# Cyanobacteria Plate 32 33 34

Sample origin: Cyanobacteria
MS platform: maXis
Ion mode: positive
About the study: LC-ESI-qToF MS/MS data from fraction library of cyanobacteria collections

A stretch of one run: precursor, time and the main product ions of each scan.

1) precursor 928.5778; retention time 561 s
160.0790 4
161.0856 2
173.1189 2
175.1330 2
216.1419 100
217.1448 39
218.1376 14
219.1399 5
277.2180 2
313.2754 5
585.4484 4
587.4589 2
713.4444 3
714.4442 2
739.4653 5
740.4676 5
923.6262 2
924.6262 16
925.6340 11
926.4981 2
926.6293 4
928.5767 86

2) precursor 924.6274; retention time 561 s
160.0785 3
172.1140 1
216.1418 100
217.1456 10
218.1381 3
233.1900 1
924.6238 6

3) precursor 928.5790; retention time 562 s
104.0167 2
156.1373 2
160.0786 3
161.0807 2
162.0740 2
189.0972 2
216.1425 100
217.1452 35
218.1369 16
219.1412 3
233.1875 1
313.2723 2
587.4771 1
713.4436 3
714.4460 2
739.4561 6
740.4700 2
923.6287 3
924.6252 17
925.6282 6
926.6237 4
928.5766 74

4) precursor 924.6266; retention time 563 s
115.0768 1
160.0778 3
216.1423 100
217.1443 12
218.1393 4
924.6274 7

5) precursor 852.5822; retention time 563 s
117.0907 4
157.1198 2
161.1175 2
175.1334 2
193.1424 2
208.1410 3
233.1536 100
234.1562 12
235.1565 4
266.1830 2
277.1797 15
278.1837 3
313.2739 2
317.7176 3
337.2370 2
563.3742 4
665.4443 2
666.4460 2
825.5771 2
849.5446 2
850.5764 2
852.5792 23

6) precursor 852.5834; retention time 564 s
117.0923 3
143.1082 2
173.1177 4
208.1324 3
219.1612 2
233.1538 100
234.1555 18
235.1633 2
277.1790 21
278.1816 7
291.2135 2
313.2801 2
321.2040 2
564.3912 2
584.8365 2
623.4109 2
723.4879 3
767.5169 3
835.4543 2
839.5698 3
849.5381 4
852.5837 39

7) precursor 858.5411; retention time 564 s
103.0751 12
184.0690 10
216.1407 13
219.1571 8
233.1523 22
233.1834 11
234.1553 11
234.1859 8
266.1812 13
277.1826 10
291.2186 10
296.2270 12
473.3029 10
550.3796 8
795.5555 8
853.5980 9
854.5873 11
855.5754 12
856.5072 9
856.5499 15
856.6036 14
858.5418 100

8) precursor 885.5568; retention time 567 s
101.0596 3
115.0733 5
159.1185 3
160.0806 3
173.1168 3
175.1354 3
186.1239 2
216.1422 50
217.1447 26
218.1389 33
219.1434 6
513.3530 3
543.3530 3
669.4193 10
670.4233 3
695.4355 13
696.4404 4
794.5511 3
881.6092 6
882.6054 10
883.5987 6
885.5572 100

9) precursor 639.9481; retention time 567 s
117.0902 28
537.2137 18
538.2012 14
549.2093 12
550.2060 16
552.2723 13
555.2205 11
565.2083 18
575.1876 20
584.2159 24
593.1907 71
597.4196 18
610.2885 19
612.2061 12
624.5120 14
625.2199 100
626.2233 15
627.2227 17
629.4453 11
636.5230 17
637.4379 22
639.9525 11

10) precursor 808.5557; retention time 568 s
117.0915 4
219.1596 2
231.1558 2
233.1545 100
234.1562 19
269.2385 2
277.1806 16
278.1808 4
283.2619 6
313.2775 3
333.2094 2
367.2038 2
497.3037 3
553.3420 2
599.4458 2
627.4621 2
679.4233 2
753.4844 2
759.4656 2
805.4955 6
806.5114 2
808.5562 22

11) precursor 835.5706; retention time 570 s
160.0793 2
216.1421 100
217.1443 15
218.1387 4
835.5709 12

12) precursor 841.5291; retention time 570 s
115.0725 3
160.0819 2
162.0741 2
173.1164 2
175.1360 2
216.1408 30
217.1441 22
218.1384 28
219.1390 7
302.2029 2
625.3918 20
626.3927 7
651.4041 22
652.4147 11
653.4038 2
679.4582 2
830.2574 2
837.5720 7
838.3029 2
838.5767 5
839.5651 4
841.5296 100

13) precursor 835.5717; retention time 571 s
160.0789 3
216.1427 100
217.1451 15
218.1386 5
233.1877 1
835.5706 10

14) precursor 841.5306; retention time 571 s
117.0918 2
162.0762 2
216.1414 48
217.1452 27
218.1393 23
219.1413 7
233.1756 2
273.1877 2
313.2714 2
433.2769 2
621.4190 2
625.3900 25
625.4910 2
626.3972 11
627.3946 2
651.4060 26
652.4115 11
653.4089 2
837.5693 7
838.5804 5
839.5659 3
841.5295 100

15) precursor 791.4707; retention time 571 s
117.0707 5
121.0990 5
127.0376 6
145.0482 5
191.0024 5
208.1395 4
243.0798 6
289.2097 5
292.2168 5
305.2125 8
306.2161 5
313.2800 4
489.2448 38
490.2485 13
497.3038 6
533.2673 5
543.2920 14
544.3001 10
545.2955 5
788.6354 5
789.5123 13
791.4707 100

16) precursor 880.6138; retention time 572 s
133.0656 5
133.0851 6
134.0890 6
135.0819 5
147.0811 4
163.1128 13
165.0915 5
193.0838 5
216.1417 100
217.1438 15
218.1408 5
219.1743 91
220.1768 12
233.1893 14
249.1483 34
250.1492 8
277.2138 15
278.2209 6
305.2110 20
306.2163 6
878.6157 5
880.6140 70

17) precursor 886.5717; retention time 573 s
115.0747 11
117.0887 9
173.1131 8
176.1374 8
219.1687 23
220.1772 15
259.1670 11
547.2272 8
609.2814 9
611.2560 9
672.4636 14
695.4359 10
697.4399 8
709.4629 9
767.5078 10
825.5551 8
839.5482 9
882.5695 9
882.6223 16
883.5892 10
884.5507 45
886.5703 100

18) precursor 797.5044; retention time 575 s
147.1157 2
161.1176 2
188.0497 2
211.0996 2
216.1422 19
217.1452 11
218.1383 24
219.1394 9
233.1746 2
313.2724 3
361.2400 2
581.3657 30
582.3701 12
606.3951 2
607.3818 26
608.3849 5
609.4019 2
777.5456 2
781.5185 2
793.5496 3
794.5468 2
797.5056 100

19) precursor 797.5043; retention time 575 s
115.0761 1
163.0784 1
173.1375 1
216.1415 25
217.1456 15
218.1387 17
219.1402 6
257.1841 2
313.2748 4
581.3665 31
582.3723 9
583.3758 2
601.4472 1
603.4554 1
607.3810 29
608.3862 7
609.3887 3
793.5544 4
794.5594 3
795.4954 2
795.5466 3
797.5054 100

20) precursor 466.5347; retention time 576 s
145.1011 5
466.5341 100

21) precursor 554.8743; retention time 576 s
105.0667 12
177.1148 13
188.1014 8
210.1157 12
276.1513 8
297.3207 13
336.3205 8
377.2034 12
402.3046 8
417.2455 15
417.7458 10
421.2431 11
481.2762 13
499.8510 13
525.2874 12
543.3777 22
543.8806 17
544.3835 16
551.8936 14
552.3935 19
552.8911 20
554.8728 100

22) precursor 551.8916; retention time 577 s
131.0699 23
133.0847 30
166.0887 25
177.1143 42
188.1011 24
210.1152 24
232.1301 40
254.1419 42
311.2970 28
336.2489 26
341.3419 29
406.2754 20
417.2355 56
417.7341 26
541.3901 22
541.9092 29
543.3746 100
543.8817 41
544.3926 22
544.8850 23
549.4044 23
551.8892 94

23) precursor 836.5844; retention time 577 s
103.0771 4
147.0803 4
161.1162 5
163.1122 8
173.1203 4
193.0898 4
216.1412 100
217.1431 15
217.1862 3
218.1382 9
219.1743 58
220.1751 6
231.1386 4
233.1851 6
249.1463 14
250.1505 4
259.1657 4
277.2122 12
305.2099 9
306.2127 7
833.5485 5
836.5870 53

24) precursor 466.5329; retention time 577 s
363.3676 7
466.5336 100

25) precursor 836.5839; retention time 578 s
115.0724 3
117.0902 2
163.1095 3
164.1103 3
173.1141 4
175.1299 2
179.1141 4
216.1415 100
217.1441 14
218.1364 5
219.1754 14
220.1791 3
233.1868 3
234.1903 3
249.1473 3
277.2181 3
305.2101 4
313.2714 3
419.2592 3
833.5315 3
834.5391 5
836.5884 15

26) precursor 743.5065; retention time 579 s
167.0417 1
173.1143 1
175.1468 1
187.9992 1
216.1415 14
217.1427 1
264.2336 1
265.2299 1
266.1820 1
282.2430 4
313.2723 2
347.2403 1
397.3833 2
424.7722 1
469.2338 1
491.2433 1
546.3818 1
605.3622 1
665.4495 1
741.4474 2
741.4942 1
743.5071 100

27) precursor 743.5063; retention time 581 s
102.0564 1
119.0967 1
133.0848 1
149.0938 1
176.1390 1
189.1285 1
216.1412 16
217.1414 1
282.2422 1
313.2729 1
321.1696 1
347.1990 1
469.2372 2
506.3160 1
545.3745 1
558.4532 1
585.4532 1
605.3620 1
606.3677 1
741.4546 2
741.4946 2
743.5063 100

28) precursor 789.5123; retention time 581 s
105.0664 5
147.0793 3
159.1185 4
160.0798 7
161.0912 3
161.1259 4
189.1258 4
216.1410 100
217.1435 15
218.1418 3
243.0838 4
259.2011 5
313.2730 8
315.1893 6
333.2419 5
489.2372 3
497.3088 22
498.3106 7
533.2700 8
534.2782 4
787.4941 13
789.5120 96

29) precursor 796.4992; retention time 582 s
191.1816 9
216.1399 32
217.1431 23
218.1371 15
257.1864 12
313.2746 30
531.2403 32
532.2372 15
559.2327 16
560.2346 9
571.3828 11
581.3636 15
587.4657 20
591.2589 73
592.2618 33
593.2585 9
607.3808 10
792.5842 11
793.4851 75
793.5867 21
794.4881 53
796.4999 100

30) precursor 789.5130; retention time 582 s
105.0700 4
109.0998 4
116.0812 3
160.0797 6
161.1331 3
173.1298 4
216.1415 100
217.1441 11
218.1371 4
239.2348 6
241.1968 3
259.2048 4
283.2603 4
313.2769 3
315.1922 5
351.2528 4
421.2590 4
497.3085 12
498.3059 5
533.2754 6
787.4960 4
789.5107 71

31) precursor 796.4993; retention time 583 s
139.1099 7
145.0997 10
173.1173 7
198.1346 7
216.1392 54
217.1437 19
218.1424 25
220.1744 7
303.2348 7
313.2722 24
333.2450 7
425.3146 7
531.2414 11
559.2357 7
581.3713 17
587.4620 10
591.2556 26
592.2621 9
607.3834 12
793.4861 100
794.4883 79
796.4972 74

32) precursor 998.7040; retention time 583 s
131.0700 14
157.1328 9
175.1295 12
233.1755 8
261.1681 14
993.7478 9
995.7371 9
998.7018 100

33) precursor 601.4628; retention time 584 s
162.0987 5
165.1255 5
257.1544 14
313.2711 12
325.3217 5
475.3811 6
510.3752 7
511.3734 63
512.3768 29
513.3889 9
539.4451 8
543.4049 6
555.4324 5
568.4583 9
569.4556 11
570.4565 9
598.4072 8
598.4811 8
598.8897 7
599.4604 23
599.5444 9
601.4616 100

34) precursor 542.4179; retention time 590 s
177.0925 6
187.1446 3
242.2154 5
264.1939 12
542.4194 100

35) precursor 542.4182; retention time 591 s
170.1139 2
224.1949 3
242.2116 3
243.2088 3
264.1953 21
265.2021 6
490.4022 3
542.4183 100

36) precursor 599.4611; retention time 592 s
257.1508 18
294.3188 6
325.3220 7
326.3276 5
351.2326 6
457.3333 7
510.3606 13
511.3747 100
512.3765 38
513.3920 16
513.4508 7
515.3970 6
568.4501 22
569.4454 17
582.5056 7
597.4936 7
597.5706 23
599.4626 40

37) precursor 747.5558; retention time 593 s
159.1170 9
173.1296 12
201.1240 10
216.1426 16
258.1954 11
311.2557 8
313.2713 25
331.2242 9
332.2279 9
433.2777 9
491.2715 8
585.4443 8
587.4619 23
588.4628 8
621.4285 9
709.4696 10
731.4966 9
743.5112 30
743.6157 8
744.4917 42
745.5103 22
747.5561 100

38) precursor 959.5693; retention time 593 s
103.0731 8
105.0706 8
117.0887 6
161.1139 8
173.1161 8
231.1538 8
277.2096 11
309.2394 9
311.2542 8
312.2581 8
613.4783 7
655.3352 16
657.3456 12
658.3378 10
707.3561 9
797.5202 7
811.5484 8
855.5865 8
956.6028 9
957.4735 7
957.6126 7
959.5688 100

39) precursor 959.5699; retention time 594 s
117.0896 5
161.1131 7
173.1130 6
310.2460 7
311.2554 13
312.2616 18
556.1626 5
587.1406 5
614.4819 7
655.3415 5
656.3304 6
657.3412 17
658.3486 5
677.1769 5
707.3629 8
793.4885 9
886.3791 10
955.4784 9
955.6840 11
956.6392 7
957.4984 5
959.5687 100

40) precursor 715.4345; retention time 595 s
126.0329 2
148.0072 3
154.0317 5
183.1703 2
189.1604 3
197.0383 39
198.0250 6
199.0044 3
199.0314 5
207.1750 4
215.0472 28
216.0358 4
237.1586 2
241.0287 4
292.2267 2
395.2361 2
421.2139 8
422.2230 2
439.2266 100
440.2314 17
441.2253 7
715.4362 15

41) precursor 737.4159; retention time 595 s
121.1032 8
266.1680 7
314.2045 8
341.2225 6
375.2062 17
379.2658 7
389.2225 37
417.2204 17
418.2229 10
440.2336 9
461.2074 45
462.2152 11
463.2066 6
491.3157 7
504.8254 7
549.3591 6
607.4022 6
635.4302 6
652.4295 10
665.4333 13
693.4258 6
737.4155 100

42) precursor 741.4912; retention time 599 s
117.0903 4
135.1166 4
147.0998 4
157.1239 4
173.1145 7
207.1718 3
219.1553 4
237.1590 6
268.1110 6
280.2316 4
413.2663 5
433.2596 6
491.3126 5
569.3809 3
607.3969 4
650.4094 3
707.4489 3
725.5644 3
737.4258 4
738.4238 4
739.4791 5
741.4903 100

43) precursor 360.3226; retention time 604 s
359.2412 3
360.2361 6
360.3230 100

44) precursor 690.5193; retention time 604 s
115.0761 12
135.1205 7
186.1198 9
187.1504 7
203.1521 11
230.1520 7
259.1653 12
351.2492 9
421.2118 8
431.2769 7
447.2948 9
491.3145 8
505.3286 7
549.3646 8
584.3896 7
593.3788 7
594.3940 7
613.3849 11
665.4473 9
687.4685 12
688.4749 8
690.5195 100

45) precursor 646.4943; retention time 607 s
107.0858 3
123.1176 6
128.0712 6
159.1172 3
179.1130 4
240.0854 6
318.1058 3
357.2237 3
387.2504 3
491.3184 5
549.3591 5
563.3839 7
643.5443 4
644.4511 3
644.5240 7
646.4948 100

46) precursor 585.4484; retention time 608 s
109.1055 2
114.0554 2
161.0980 2
161.1378 1
210.1198 1
213.1652 2
238.1183 1
296.2575 2
333.1618 1
486.3714 1
511.3778 3
512.3749 2
529.3856 3
530.3949 2
531.3807 2
550.4827 1
552.4540 1
567.4319 1
568.4916 2
583.4250 2
583.5167 1
585.4489 100

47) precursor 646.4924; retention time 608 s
350.2187 8
358.3170 14
453.2796 8
607.4130 9
644.5403 13
646.4959 100

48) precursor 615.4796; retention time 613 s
252.1598 6
299.2005 10
313.2720 9
371.2288 6
584.4347 7
598.4494 6
612.4694 6
613.4360 7
613.4825 13
615.4809 100

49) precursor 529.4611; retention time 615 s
107.0498 3
147.0446 3
149.0586 4
161.0945 9
162.0967 3
163.1107 3
167.0709 2
179.1077 9
203.1084 2
203.1436 3
205.1204 2
217.1574 5
218.1655 3
219.1744 29
220.1767 6
233.1875 6
235.1690 43
236.1726 9
418.3419 2
487.4516 4
488.4545 3
529.4612 100

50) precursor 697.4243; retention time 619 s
109.1003 7
119.0879 5
123.1207 4
129.9963 7
161.1197 4
175.1341 4
179.0267 12
189.1626 7
197.0384 100
198.0405 16
199.0344 5
205.1421 3
215.0499 4
233.1722 6
241.0290 19
292.2286 5
421.2162 98
422.2209 27
423.2139 12
607.4068 3
695.4527 4
697.4251 36

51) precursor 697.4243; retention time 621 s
101.0574 5
117.0878 5
165.0949 5
175.1316 5
179.0270 17
189.1629 10
197.0378 100
198.0360 11
199.0361 8
215.0475 11
223.0153 9
233.1759 6
241.0275 12
295.2025 6
359.2238 6
389.2513 9
421.2141 75
422.2171 10
423.2137 6
549.3698 5
563.3776 7
697.4208 22

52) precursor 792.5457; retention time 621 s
115.0754 44
117.0921 38
143.1068 30
171.1180 30
175.1302 45
185.1179 34
280.0231 33
309.2410 100
333.2392 46
335.2631 66
359.2551 31
493.2762 37
517.2858 35
543.2926 32
611.4708 50
612.4636 43
621.4131 53
709.4633 35
789.5161 99
790.5417 40
790.6134 30
792.5468 45

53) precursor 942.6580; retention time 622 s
103.0749 11
117.0900 21
201.0683 15
227.0478 12
244.0736 8
276.2322 29
407.2361 40
408.2389 14
424.2638 47
425.2515 16
450.2400 19
451.2505 9
468.2536 9
630.4328 56
631.4333 13
648.4396 100
649.4410 43
650.4418 18
661.1920 15
666.4467 31
667.4543 15
942.6570 100

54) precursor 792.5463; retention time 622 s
103.0711 34
115.0741 45
117.0903 67
145.1236 42
155.1105 37
161.1273 40
162.1175 39
233.1707 52
277.1990 39
303.1978 45
309.2426 96
310.2421 39
313.2705 39
389.2489 41
497.3078 50
505.3479 38
563.3763 50
665.4470 33
767.5134 37
789.5144 100
790.5291 88
792.5502 49

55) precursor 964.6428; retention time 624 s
117.0890 4
129.0885 4
157.1199 3
219.1610 4
233.1836 3
266.1811 4
335.2440 4
491.3100 3
644.4457 5
645.4368 4
651.4401 3
688.4343 17
689.4457 8
690.4362 3
691.2000 5
765.4731 3
781.5192 4
795.5021 7
911.6281 3
921.6622 4
961.6670 3
964.6434 100

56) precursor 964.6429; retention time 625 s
115.0747 11
173.1159 14
175.1314 8
192.1259 8
291.2134 9
401.2990 8
505.3201 8
645.4388 11
651.4202 9
688.4296 21
689.4366 7
690.4116 7
691.1945 11
811.5121 7
883.6044 11
920.6390 8
927.6052 8
961.5882 10
961.6490 12
962.5850 8
962.6822 14
964.6438 100

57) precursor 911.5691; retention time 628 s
115.0744 7
117.0897 7
155.1042 8
161.1160 14
173.1196 7
175.1340 7
230.1487 7
233.1748 8
311.2558 14
312.2624 9
491.3178 7
494.5659 6
607.3997 8
657.3470 14
709.4669 6
723.4885 9
749.5164 8
767.5129 7
825.5535 7
839.5653 6
883.6002 6
911.5713 100

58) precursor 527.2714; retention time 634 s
142.9397 17
219.1739 8
235.1694 16
451.2270 5
524.5965 12
525.3155 6
525.4323 9
525.5164 5
527.2706 100

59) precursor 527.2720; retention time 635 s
142.9399 4
179.1080 4
219.1721 5
235.1659 6
395.1603 4
524.6013 5
527.2726 100

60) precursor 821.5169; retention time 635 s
157.1216 13
175.1331 17
205.1476 11
219.1588 10
277.1987 10
335.2493 9
389.2520 20
447.2882 17
505.3374 10
517.2776 11
519.2916 16
535.3437 13
549.3627 10
564.3751 10
621.4102 13
665.4409 13
666.4419 13
781.5296 19
819.2321 11
819.6133 25
819.8900 11
821.5153 100

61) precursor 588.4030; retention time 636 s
109.1001 1
309.1471 1
313.2760 1
333.2420 1
351.1506 1
358.2568 1
392.2429 3
393.2496 1
394.2421 1
515.3491 5
516.3519 2
546.3919 27
547.3942 9
548.3907 3
549.3901 1
570.4565 1
585.4499 6
586.4549 3
588.4037 100

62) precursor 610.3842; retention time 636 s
142.9381 4
164.9202 3
188.0517 2
285.2167 2
309.2389 2
356.0886 1
563.4504 2
607.4891 2
610.3848 100

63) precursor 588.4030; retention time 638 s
155.1548 1
311.2581 1
358.2541 2
359.2595 1
392.2444 2
393.2456 2
511.3765 1
515.3497 6
516.3501 2
529.3865 1
546.3924 26
547.3941 9
548.3934 3
549.3914 1
585.4487 4
586.4543 3
588.4034 100
